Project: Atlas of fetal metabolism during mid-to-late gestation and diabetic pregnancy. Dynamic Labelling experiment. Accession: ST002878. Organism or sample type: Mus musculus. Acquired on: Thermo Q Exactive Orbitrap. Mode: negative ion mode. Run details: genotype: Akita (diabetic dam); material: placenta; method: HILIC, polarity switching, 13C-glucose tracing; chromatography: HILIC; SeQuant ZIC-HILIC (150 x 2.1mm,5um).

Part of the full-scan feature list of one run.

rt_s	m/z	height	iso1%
378	471.067	1.6e5	-
378	207.988	7.7e4	-
378	363.873	6.9e4	-
381	426.885	2.1e5	-
381	188.973	1.5e5	-
381	225.960	1.1e5	-
381	263.955	1.0e5	-
381	102.018	8.0e4	-
381	197.938	7.5e4	-
381	112.960	5.8e4	-
384	361.874	2.2e5	-
384	464.881	1.9e5	-
384	298.023	1.9e5	-
384	263.916	1.7e5	-
384	319.883	1.7e5	-
384	279.929	1.5e5	-
384	121.990	1.3e5	-
384	329.024	1.3e5	-
384	189.087	1.2e5	-
384	228.063	1.1e5	-
384	562.800	1.1e5	-
384	366.877	5.1e4	-
384	158.125	4.2e4	-
387	226.995	1.6e5	-
387	401.828	1.4e5	-
387	114.029	1.0e5	-
387	369.120	9.8e4	-
387	455.797	9.7e4	-
387	439.822	7.3e4	-
387	159.065	6.9e4	-
387	234.008	6.8e4	-
387	208.985	5.5e4	-
390	137.034	2.1e5	-
390	219.026	1.8e5	-
390	403.554	1.8e5	30
390	110.071	1.8e5	-
390	136.050	1.4e5	-
390	155.058	1.1e5	-
390	808.116	8.6e4	-
390	328.078	8.5e4	-
390	337.994	6.3e4	-
390	108.055	4.2e4	-
390	338.814	4.2e4	-
390	178.933	4.0e4	-
390	93.044	3.7e4	-
390	118.962	3.1e4	-
394	374.772	2.2e5	-
394	247.983	2.1e5	-
394	358.798	2.0e5	-
394	331.554	1.6e5	-
394	112.987	1.5e5	-
394	307.114	1.4e5	-
394	329.929	1.3e5	-
394	260.879	1.1e5	-
394	232.009	8.4e4	-
394	414.764	8.3e4	-
394	376.770	7.9e4	-
394	342.824	6.6e4	-
394	168.953	6.3e4	-
394	240.857	5.1e4	-
394	320.842	5.1e4	-
394	270.848	4.0e4	-
394	231.020	3.3e4	-
394	235.120	3.0e4	-
394	103.002	2.6e4	-
394	111.044	1.8e4	-
397	275.022	1.6e5	-
397	72.992	1.2e5	-
397	193.034	9.9e4	-
397	270.064	9.2e4	-
397	430.738	8.4e4	-
397	396.113	7.9e4	-
397	496.709	6.0e4	-
397	309.108	5.6e4	-
397	360.796	5.2e4	-
397	512.683	4.1e4	-
397	341.819	3.9e4	-
397	398.791	3.5e4	-
397	432.736	2.8e4	-
400	349.064	2.1e5	-
400	405.992	2.1e5	-
400	253.056	5.4e4	-
400	202.071	3.6e4	-
400	480.736	3.3e4	-
400	96.988	3.0e4	-
403	159.028	1.0e5	-
403	376.100	9.8e4	-
403	154.068	5.8e4	-
406	320.929	2.0e5	-
406	223.009	1.8e5	-
406	218.066	1.6e5	-
406	304.955	1.5e5	-
406	111.019	1.3e5	-
406	153.027	1.3e5	-
406	95.024	1.1e5	-
406	274.177	1.0e5	-
406	128.958	5.2e4	-
406	100.963	3.1e4	-
410	145.066	2.2e5	-
410	101.071	2.0e5	-
410	149.044	1.6e5	-
410	73.568	1.5e5	-
410	385.145	1.5e5	-
410	165.018	1.5e5	-
410	217.082	1.4e5	-
410	107.024	1.4e5	-
410	90.045	1.3e5	-
410	313.112	1.2e5	-
410	684.081	1.1e5	-
410	255.038	1.0e5	-
410	700.055	9.9e4	-
410	756.021	9.3e4	-
410	145.053	8.8e4	-
410	97.039	7.6e4	-
410	266.978	5.8e4	-
410	433.144	5.1e4	-
410	239.064	4.6e4	-
410	316.133	4.4e4	-
410	84.044	4.2e4	-
410	351.069	4.0e4	-
410	110.043	3.3e4	-
413	310.114	2.2e5	-
413	226.032	1.9e5	-
413	121.039	1.8e5	-
413	291.076	1.5e5	-
413	562.033	1.2e5	-
413	328.134	1.1e5	30
413	333.058	8.8e4	-
413	842.162	7.7e4	-
413	112.984	7.2e4	-
413	126.979	6.5e4	-
413	158.969	6.4e4	-
413	102.943	5.8e4	-
413	880.118	5.7e4	-
413	73.567	4.1e4	-
413	72.016	3.8e4	-
413	77.968	3.4e4	-
413	141.091	3.3e4	-
416	74.022	1.8e5	-
416	294.095	1.7e5	-
416	381.987	1.6e5	-
416	359.118	1.3e5	-
416	217.118	1.2e5	-
416	168.989	1.0e5	-
416	99.044	8.5e4	-
416	170.969	7.5e4	-
416	170.045	7.2e4	-
416	245.125	6.3e4	-
416	143.045	6.2e4	-
416	182.065	5.3e4	-
416	86.969	3.9e4	-
416	144.044	3.7e4	-
420	420.117	5.2e4	-
420	397.115	3.0e4	-
422	146.050	1.8e5	-
422	471.103	1.7e5	-
422	147.041	9.6e4	-
422	632.202	6.6e4	-
422	126.038	4.3e4	-
425	315.070	2.2e5	-
425	402.163	2.1e5	-
425	314.086	1.6e5	-
425	298.113	1.5e5	-
425	95.012	1.4e5	-
425	299.100	1.4e5	-
425	125.000	9.2e4	-
425	261.072	8.7e4	-
425	337.052	8.5e4	-
425	125.023	8.3e4	-
425	346.126	7.8e4	-
425	123.047	6.2e4	-
425	167.010	5.5e4	-
425	234.977	5.5e4	-
425	88.042	5.1e4	-
425	217.011	4.6e4	-
425	207.003	3.9e4	-
425	173.045	3.2e4	-
428	316.145	1.9e5	-
428	485.182	1.8e5	-
428	376.134	1.8e5	-
428	131.033	1.8e5	-
428	316.115	1.7e5	-
428	260.023	1.7e5	-
428	457.167	1.5e5	-
428	212.064	1.5e5	-
428	302.100	1.4e5	-
428	240.038	1.3e5	-
428	181.026	1.3e5	-
428	224.064	1.2e5	-
428	378.149	1.2e5	-
428	365.135	1.1e5	-
428	793.168	1.1e5	-
428	436.157	1.1e5	-
428	228.038	1.1e5	-
428	331.126	1.0e5	-
428	428.107	9.3e4	-
428	153.015	7.7e4	-
428	181.061	6.7e4	-
428	141.015	6.7e4	-
428	296.037	6.1e4	-
428	170.015	5.3e4	-
428	223.983	4.7e4	-
428	230.018	4.4e4	-
428	407.094	4.4e4	-
428	97.028	4.4e4	-
428	546.170	4.1e4	-
428	184.071	3.8e4	-
431	99.007	2.1e5	-
431	283.029	2.0e5	-
431	547.166	1.7e5	38
431	206.962	1.5e5	-
431	553.187	1.3e5	-
431	401.074	1.2e5	-
431	247.093	1.2e5	-
431	290.118	1.2e5	-
431	341.148	1.0e5	-
431	349.160	9.6e4	-
431	223.049	9.4e4	-
431	367.080	9.2e4	-
431	167.064	8.8e4	-
431	224.973	8.5e4	-
431	442.166	8.1e4	-
431	162.956	7.8e4	-
431	96.998	7.6e4	-
431	322.058	7.1e4	-
431	282.032	6.4e4	-
431	423.028	6.2e4	-
431	218.042	5.7e4	-
431	126.016	5.7e4	-
431	72.008	5.6e4	-
431	90.017	5.6e4	-
431	126.014	5.4e4	-
431	170.100	5.1e4	-
431	141.011	4.8e4	-
431	378.139	4.7e4	-
431	311.097	4.0e4	-
431	383.064	3.4e4	-
434	145.097	2.1e5	-
434	209.029	2.0e5	-
434	264.108	1.6e5	-
434	124.009	1.4e5	-
434	187.107	1.4e5	-
434	225.098	1.2e5	-
434	443.139	9.1e4	-
434	410.014	8.7e4	-
434	137.988	5.7e4	-
434	347.075	5.6e4	-
434	103.002	5.6e4	-
434	301.965	4.3e4	-
434	243.098	2.8e4	-
434	225.063	2.7e4	-
437	247.038	1.3e5	-
437	132.022	6.1e4	-
437	183.040	5.7e4	-
437	379.068	5.6e4	-
437	213.016	4.2e4	-
437	202.118	3.9e4	-
440	272.053	2.2e5	8
440	301.064	1.8e5	-
440	303.023	1.7e5	-
440	168.042	1.4e5	-
440	209.977	1.1e5	-
440	142.050	8.5e4	-
440	211.995	7.5e4	-
440	133.026	7.4e4	-
440	231.060	5.3e4	-
440	346.986	4.6e4	-
440	283.104	4.5e4	-
440	361.004	4.3e4	-
440	182.042	4.0e4	-
440	225.951	3.8e4	-
440	369.066	3.6e4	-
440	138.066	2.2e4	-
440	173.081	2.1e4	-
444	343.090	1.3e5	-
444	196.021	9.1e4	-
444	174.031	7.8e4	-
444	223.993	6.5e4	-
444	410.097	4.1e4	-
444	291.923	3.1e4	-
444	128.070	1.9e4	-
444	281.267	1.8e4	-
444	141.922	1.8e4	-
444	200.941	1.7e4	-
447	236.029	2.2e5	-
447	382.099	1.3e5	20
447	252.004	1.2e5	-
447	140.010	6.3e4	-
447	214.058	3.8e4	-
447	134.924	2.8e4	-
447	258.991	1.8e4	-
447	241.011	1.8e4	-
447	108.044	1.7e4	-
447	269.088	1.5e4	-
450	295.019	2.1e5	-
450	190.017	1.4e5	-
450	310.993	9.7e4	-
450	260.006	3.3e4	-
450	260.879	3.2e4	-
450	136.961	3.0e4	-
450	215.046	2.7e4	-
450	170.081	1.8e4	-
453	122.984	2.2e5	-
453	115.049	1.5e5	-
453	152.010	1.0e5	-
453	132.035	6.9e4	-
453	95.960	6.7e4	-
453	118.950	5.1e4	-
453	250.092	4.2e4	-
453	180.951	3.7e4	-
453	281.248	3.4e4	-
453	144.974	3.2e4	-
453	84.044	2.3e4	-
453	98.972	2.3e4	-
453	185.117	2.1e4	-
453	294.178	1.5e4	-
457	194.003	1.1e5	-
457	382.549	9.8e4	-
457	337.077	9.0e4	-
457	229.082	7.2e4	-
457	275.949	6.0e4	-
457	315.040	5.2e4	-
457	259.976	5.0e4	-
457	244.032	3.8e4	-
457	306.049	3.2e4	-
457	383.051	2.1e4	-
457	156.102	2.0e4	-
460	174.015	1.0e5	-
460	480.182	7.7e4	-
460	316.114	7.3e4	-
460	308.098	6.6e4	-
460	766.105	4.7e4	-
460	185.055	4.2e4	-
460	192.988	4.0e4	-
460	352.995	3.4e4	-
460	356.106	2.9e4	-
463	239.015	7.1e4	-
463	310.877	4.7e4	-
463	313.052	3.7e4	-
463	212.043	3.4e4	-
463	258.059	3.2e4	-
463	178.933	3.0e4	-
463	120.011	2.9e4	-
463	326.850	2.7e4	-
463	156.011	1.8e4	-
466	196.069	1.8e5	-
466	211.000	1.4e5	-
466	347.999	1.3e5	-
466	204.912	1.2e5	-
466	580.044	7.7e4	-
466	244.905	7.6e4	-
466	162.959	6.8e4	-
466	498.042	3.3e4	-
466	157.060	3.1e4	-
466	350.869	2.4e4	-
466	294.903	1.7e4	-
470	416.025	2.2e5	-
470	103.039	1.4e5	-
470	268.085	1.2e5	-
470	150.033	1.1e5	-
470	298.023	1.1e5	-
470	173.092	9.6e4	-
470	571.080	9.4e4	-
470	525.054	8.8e4	-
470	171.040	8.4e4	-
470	228.931	7.7e4	-
470	530.103	7.0e4	-
470	188.938	5.9e4	-
470	140.977	5.9e4	-
470	445.973	5.8e4	-
470	329.029	5.8e4	-
470	155.945	4.0e4	-
470	459.989	3.5e4	-
470	174.953	3.4e4	-
470	150.038	2.5e4	-
470	198.953	2.4e4	-
470	164.010	2.2e4	-
470	156.943	2.2e4	-
470	206.949	2.1e4	-
470	334.895	2.0e4	-
470	108.011	1.9e4	-
470	184.966	1.8e4	-
473	116.045	2.2e5	-
473	73.028	1.6e5	-
473	345.009	1.2e5	-
473	138.027	6.4e4	-
473	648.197	6.1e4	33
473	173.956	4.8e4	-
473	276.110	4.7e4	-
473	348.140	4.1e4	-
473	302.085	2.9e4	-
473	230.021	2.4e4	-
473	383.118	2.1e4	-
473	134.972	1.6e4	-
476	232.009	9.7e4	-
476	216.134	9.4e4	-
476	426.160	7.8e4	-
476	232.924	7.2e4	-
476	192.017	4.6e4	-
476	120.979	4.2e4	-
